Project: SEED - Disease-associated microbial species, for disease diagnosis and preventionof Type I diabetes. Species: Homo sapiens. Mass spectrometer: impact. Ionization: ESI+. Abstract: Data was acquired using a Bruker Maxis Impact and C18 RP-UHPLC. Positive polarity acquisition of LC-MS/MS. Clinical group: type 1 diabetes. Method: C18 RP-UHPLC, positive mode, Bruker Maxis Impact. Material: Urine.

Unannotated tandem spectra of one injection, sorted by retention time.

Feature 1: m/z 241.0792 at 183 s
139.0499 -- 1.00
146.0385 -- 0.68
126.0414 -- 0.68
161.0625 -- 0.57
163.0245 -- 0.50
168.0520 -- 0.42
207.0496 -- 0.39
181.0339 -- 0.31
151.0244 -- 0.31
177.0399 -- 0.27
148.0553 -- 0.27
183.0762 -- 0.25
159.0431 -- 0.22
155.0432 -- 0.21

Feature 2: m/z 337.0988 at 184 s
258.9585 -- 1.00
250.9326 -- 0.47
337.0986 -- 0.44
276.9703 -- 0.30
232.9230 -- 0.28
214.9147 -- 0.23
294.9153 -- 0.22
217.0018 -- 0.17
259.9577 -- 0.15
84.9598 -- 0.15
158.9255 -- 0.13
176.9361 -- 0.12
233.9651 -- 0.12
260.9572 -- 0.11

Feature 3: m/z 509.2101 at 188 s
509.2104 -- 1.00
451.2058 -- 0.24
452.2091 -- 0.05
393.2014 -- 0.02
453.2102 -- 0.01

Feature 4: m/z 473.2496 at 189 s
103.0369 -- 1.00
213.0867 -- 0.76
133.0829 -- 0.52
89.0580 -- 0.49
273.0598 -- 0.20
87.0420 -- 0.15
177.1091 -- 0.13
389.1139 -- 0.12
255.0476 -- 0.10
147.0627 -- 0.07
103.0731 -- 0.07
315.0787 -- 0.06
175.0924 -- 0.06
134.0868 -- 0.06

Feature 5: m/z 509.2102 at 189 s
509.2104 -- 1.00
451.2057 -- 0.28
452.2097 -- 0.06
393.2014 -- 0.03
453.2104 -- 0.01
394.2048 -- 0.01

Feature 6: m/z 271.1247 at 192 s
207.0494 -- 1.00
251.0745 -- 0.94
271.1246 -- 0.81
233.0648 -- 0.66
163.0244 -- 0.66
161.0615 -- 0.56
249.1116 -- 0.54
181.0343 -- 0.43
189.0392 -- 0.41
145.0141 -- 0.36
183.0741 -- 0.33
227.0994 -- 0.31
139.0489 -- 0.27
225.0597 -- 0.23

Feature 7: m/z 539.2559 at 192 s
539.2563 -- 1.00
481.2517 -- 0.12
482.2552 -- 0.03

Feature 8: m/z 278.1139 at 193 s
161.0620 -- 1.00
207.0487 -- 0.98
146.0387 -- 0.86
163.0244 -- 0.78
139.0490 -- 0.76
251.0750 -- 0.67
183.0739 -- 0.65
234.9464 -- 0.61
168.0507 -- 0.50
233.0643 -- 0.50
205.0861 -- 0.46
181.0340 -- 0.41
189.0409 -- 0.41
227.1001 -- 0.38

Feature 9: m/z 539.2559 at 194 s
539.2562 -- 1.00
481.2516 -- 0.12
482.2551 -- 0.03

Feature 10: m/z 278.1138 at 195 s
234.9463 -- 1.00
161.0620 -- 0.53
251.0741 -- 0.51
139.0487 -- 0.43
252.9574 -- 0.38
207.0484 -- 0.37
146.0382 -- 0.36
163.0250 -- 0.31
183.0746 -- 0.29
233.0642 -- 0.28
133.0148 -- 0.24
168.0506 -- 0.23
126.0399 -- 0.22
181.0315 -- 0.22

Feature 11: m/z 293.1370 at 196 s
293.1374 -- 1.00
251.0744 -- 0.65
207.0492 -- 0.60
271.1251 -- 0.51
233.0641 -- 0.47
277.0887 -- 0.44
161.0620 -- 0.39
163.0235 -- 0.35
181.0342 -- 0.27
189.0381 -- 0.24
183.0742 -- 0.23
145.0141 -- 0.19
249.1110 -- 0.18
174.0686 -- 0.18

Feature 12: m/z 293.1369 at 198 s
293.1371 -- 1.00
251.0736 -- 0.72
207.0492 -- 0.67
271.1239 -- 0.49
277.0908 -- 0.49
233.0638 -- 0.42
163.0237 -- 0.42
161.0619 -- 0.33
189.0395 -- 0.24
249.1133 -- 0.23
181.0344 -- 0.22
183.0745 -- 0.22
174.0682 -- 0.20
145.0145 -- 0.19

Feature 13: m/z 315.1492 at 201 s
315.1494 -- 1.00
251.0737 -- 0.52
207.0489 -- 0.40
293.1373 -- 0.38
277.0889 -- 0.37
233.0644 -- 0.34
161.0610 -- 0.21
163.0241 -- 0.20
181.0336 -- 0.17
189.0386 -- 0.17
271.1239 -- 0.15
183.0735 -- 0.14
149.0562 -- 0.14
196.0817 -- 0.14

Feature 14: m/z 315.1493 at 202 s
315.1500 -- 1.00
251.0740 -- 0.62
207.0493 -- 0.47
233.0643 -- 0.43
277.0884 -- 0.38
293.1358 -- 0.33
149.0561 -- 0.28
161.0604 -- 0.24
163.0228 -- 0.24
181.0335 -- 0.22
196.0810 -- 0.19
189.0383 -- 0.16
271.1236 -- 0.15
183.0734 -- 0.15

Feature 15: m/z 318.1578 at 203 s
207.0485 -- 1.00
251.0735 -- 0.84
277.0900 -- 0.81
163.0242 -- 0.73
233.0636 -- 0.47
189.0398 -- 0.47
181.0340 -- 0.46
316.1518 -- 0.42
168.0504 -- 0.39
234.0622 -- 0.33
183.0752 -- 0.29
145.0157 -- 0.28
252.0787 -- 0.27
225.0586 -- 0.25

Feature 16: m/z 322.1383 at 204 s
146.0372 -- 1.00
168.0503 -- 0.99
181.0580 -- 0.70
207.0488 -- 0.69
251.0741 -- 0.67
159.0450 -- 0.61
155.0428 -- 0.57
233.0632 -- 0.51
139.0488 -- 0.50
161.0604 -- 0.44
277.0876 -- 0.42
183.0747 -- 0.39
203.0696 -- 0.38
205.0852 -- 0.36

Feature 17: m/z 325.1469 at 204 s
146.0393 -- 1.00
207.0482 -- 0.67
168.0493 -- 0.64
251.0733 -- 0.64
155.0432 -- 0.56
193.0593 -- 0.49
277.0894 -- 0.49
139.0496 -- 0.44
233.0620 -- 0.42
181.0581 -- 0.40
177.0399 -- 0.39
252.0762 -- 0.35
174.0701 -- 0.34
183.0734 -- 0.32

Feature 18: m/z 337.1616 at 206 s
337.1624 -- 1.00
251.0732 -- 0.37
233.0639 -- 0.30
315.1489 -- 0.28
207.0486 -- 0.27
277.0897 -- 0.24
161.0604 -- 0.14
196.0806 -- 0.14
258.9556 -- 0.13
163.0244 -- 0.13
321.1140 -- 0.13
89.0585 -- 0.12
218.0933 -- 0.10
174.0676 -- 0.10

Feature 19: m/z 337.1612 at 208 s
337.1606 -- 1.00
207.0466 -- 0.48
258.9561 -- 0.45
233.0630 -- 0.35
196.0818 -- 0.32
315.1479 -- 0.31
277.0906 -- 0.30
251.0723 -- 0.30
89.0584 -- 0.26
250.9322 -- 0.22
183.0741 -- 0.22
293.1357 -- 0.21
232.9234 -- 0.20
174.0677 -- 0.20

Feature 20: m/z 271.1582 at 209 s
130.0461 -- 1.00
84.0429 -- 0.43
147.0725 -- 0.12
129.0628 -- 0.07
125.0931 -- 0.07
101.0695 -- 0.07
131.0489 -- 0.06
183.0751 -- 0.05
98.9724 -- 0.04
97.0979 -- 0.04
165.0522 -- 0.04
102.0525 -- 0.04
142.1206 -- 0.03
83.0608 -- 0.03

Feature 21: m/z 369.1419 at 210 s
369.1418 -- 1.00
193.1144 -- 0.97
199.0155 -- 0.30
217.0263 -- 0.15
194.1189 -- 0.09
162.9958 -- 0.07
181.0060 -- 0.07
107.0818 -- 0.06
227.0869 -- 0.05
93.0677 -- 0.05
283.1241 -- 0.04
351.1324 -- 0.04
98.9739 -- 0.03
141.0150 -- 0.03

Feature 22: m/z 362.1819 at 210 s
135.1129 -- 1.00
362.1822 -- 0.76
107.0823 -- 0.76
141.0141 -- 0.40
153.1232 -- 0.36
359.6762 -- 0.33
93.0681 -- 0.32
89.0579 -- 0.22
133.0826 -- 0.21
177.1066 -- 0.19
95.0837 -- 0.15
113.0212 -- 0.13
251.0742 -- 0.12
359.1721 -- 0.11

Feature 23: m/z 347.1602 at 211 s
135.1129 -- 1.00
107.0827 -- 0.60
141.0142 -- 0.58
153.1230 -- 0.55
93.0680 -- 0.21
95.0835 -- 0.15
159.0260 -- 0.08
113.0204 -- 0.08
245.0638 -- 0.06
136.1164 -- 0.06
95.0098 -- 0.06
263.0704 -- 0.05
85.0277 -- 0.05
131.0292 -- 0.04

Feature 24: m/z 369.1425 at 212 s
193.1141 -- 1.00
369.1425 -- 0.88
199.0154 -- 0.27
103.0371 -- 0.15
181.0047 -- 0.08
194.1177 -- 0.08
107.0819 -- 0.07
89.0568 -- 0.07
217.0255 -- 0.06
146.0381 -- 0.06
133.0826 -- 0.05
251.0750 -- 0.05
93.0690 -- 0.04
135.1136 -- 0.04

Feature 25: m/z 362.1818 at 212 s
135.1123 -- 1.00
107.0835 -- 0.55
141.0133 -- 0.42
153.1225 -- 0.41
95.0833 -- 0.25
93.0672 -- 0.24
362.1820 -- 0.23
113.0206 -- 0.13
89.0565 -- 0.11
159.0235 -- 0.11
136.1156 -- 0.10
133.0837 -- 0.08
177.1082 -- 0.08
359.6751 -- 0.07

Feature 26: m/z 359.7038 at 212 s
89.0579 -- 1.00
183.0739 -- 0.77
135.1131 -- 0.60
103.0363 -- 0.56
133.0846 -- 0.55
233.0608 -- 0.48
177.1067 -- 0.48
277.0884 -- 0.47
107.0809 -- 0.44
337.1606 -- 0.37
251.0744 -- 0.36
207.0520 -- 0.35
163.0239 -- 0.30
181.0319 -- 0.30

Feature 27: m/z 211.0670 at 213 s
98.9727 -- 1.00
152.0589 -- 0.50
116.9822 -- 0.41
149.1027 -- 0.34
153.0637 -- 0.31
91.0524 -- 0.20
181.0567 -- 0.19
93.0672 -- 0.18
107.0838 -- 0.18
105.0417 -- 0.17
180.0546 -- 0.16
134.9929 -- 0.15
105.0683 -- 0.14
128.9823 -- 0.14

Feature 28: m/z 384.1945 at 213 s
384.1950 -- 1.00
258.9857 -- 0.41
89.0579 -- 0.29
133.0822 -- 0.21
381.6864 -- 0.19
260.9842 -- 0.12
177.1073 -- 0.09
251.0719 -- 0.07
381.1880 -- 0.06
259.9895 -- 0.06
144.0731 -- 0.05
221.1327 -- 0.05
382.1901 -- 0.05
103.0360 -- 0.05

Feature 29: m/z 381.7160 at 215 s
258.9860 -- 1.00
89.0576 -- 0.62
133.0812 -- 0.58
277.0858 -- 0.30
251.0737 -- 0.30
177.1066 -- 0.27
260.9824 -- 0.26
359.1718 -- 0.17
207.0466 -- 0.16
144.0728 -- 0.16
103.0356 -- 0.15
218.0942 -- 0.14
233.0620 -- 0.14
196.0798 -- 0.13

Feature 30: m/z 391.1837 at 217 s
391.1820 -- 1.00
103.0354 -- 0.46
133.0821 -- 0.38
89.0564 -- 0.30
286.9204 -- 0.16
177.1051 -- 0.16
146.0370 -- 0.13
149.1294 -- 0.13
250.9313 -- 0.10
135.1101 -- 0.10
167.1368 -- 0.09
87.0422 -- 0.09
73.0285 -- 0.09
227.1010 -- 0.08
